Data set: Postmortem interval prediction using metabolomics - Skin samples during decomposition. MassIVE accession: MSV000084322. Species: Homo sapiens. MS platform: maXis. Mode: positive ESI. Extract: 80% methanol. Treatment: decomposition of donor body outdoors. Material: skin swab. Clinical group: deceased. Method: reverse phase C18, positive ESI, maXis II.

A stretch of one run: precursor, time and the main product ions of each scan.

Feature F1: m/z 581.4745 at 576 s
95.086;4 123.117;8 251.158;5 265.107;6 267.147;8 269.203;4
295.240;5 297.235;4 297.284;6 299.261;5 323.295;6 411.369;11
434.311;4 581.475;100

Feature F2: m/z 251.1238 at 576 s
99.070;100 199.135;36

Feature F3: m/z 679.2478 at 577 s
128.887;2 177.118;2 249.071;1 336.168;1 337.105;39 338.104;8
365.133;100 366.130;19 367.134;6 496.825;1 509.352;2 677.418;2
677.479;2 677.544;2

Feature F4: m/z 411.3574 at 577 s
97.055;6 149.091;7 161.093;14 169.127;4 177.169;5 191.176;5
193.157;4 197.127;4 214.164;5 235.232;5 275.246;6 349.197;4
409.317;6 411.356;100

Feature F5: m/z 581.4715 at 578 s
167.133;4 183.129;4 227.203;8 267.163;7 268.147;4 281.217;4
283.274;4 286.270;5 323.295;7 366.115;4 367.238;6 411.342;6
415.251;4 581.472;100

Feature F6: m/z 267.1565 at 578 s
96.924;9 109.069;10 155.112;8 249.126;12 267.154;100

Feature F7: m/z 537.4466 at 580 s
93.074;76 227.212;61 255.192;68 282.285;49 294.935;86 296.206;51
306.260;71 322.164;100 337.101;53 417.310;53 493.384;58 507.534;90
534.523;66 535.421;98

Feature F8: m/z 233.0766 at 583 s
83.977;3 233.078;100

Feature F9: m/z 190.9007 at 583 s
105.051;65 105.068;81 122.083;86 122.101;57 141.085;100 149.124;58
165.145;69 172.095;62

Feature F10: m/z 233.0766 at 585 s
136.271;3 233.076;100

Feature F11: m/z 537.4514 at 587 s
228.158;8 298.879;2 309.143;8 311.299;5 312.175;8 332.287;6
354.821;8 413.426;3 415.202;7 517.180;11 534.397;8 537.447;100

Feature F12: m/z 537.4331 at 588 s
161.100;42 250.158;48 253.219;45 262.846;40 273.233;47 299.298;82
324.302;100 337.095;61 365.124;62 407.795;57 507.827;56 518.447;45
520.518;43 535.346;45

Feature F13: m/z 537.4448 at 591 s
109.101;10 196.878;10 227.006;10 228.202;6 233.006;14 283.123;5
337.070;15 337.119;6 421.170;7 520.534;8 534.251;10 535.295;6
535.424;11 537.445;100

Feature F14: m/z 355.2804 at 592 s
217.073;6 222.040;4 260.059;2 273.018;4 311.066;5 347.151;2
352.337;3 353.259;4 355.279;100

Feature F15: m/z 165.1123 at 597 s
84.957;10 102.973;9 108.954;8 124.084;6 125.078;13 133.952;6
141.984;3 143.958;4 143.992;8 152.963;12 153.962;7 155.962;10
161.009;8 165.111;100

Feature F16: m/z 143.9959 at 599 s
98.972;29 105.035;29 107.917;39 114.962;27 115.962;71 121.937;50
121.963;100 122.019;41 127.056;31 131.960;29 132.962;78 133.971;88
135.982;29 138.959;35

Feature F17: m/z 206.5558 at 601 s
81.034;15 105.033;100 106.034;39 143.978;29 157.974;13 160.988;12
161.997;43 164.013;11 167.004;13 196.949;11 197.011;12 200.961;11
200.976;14 204.007;13
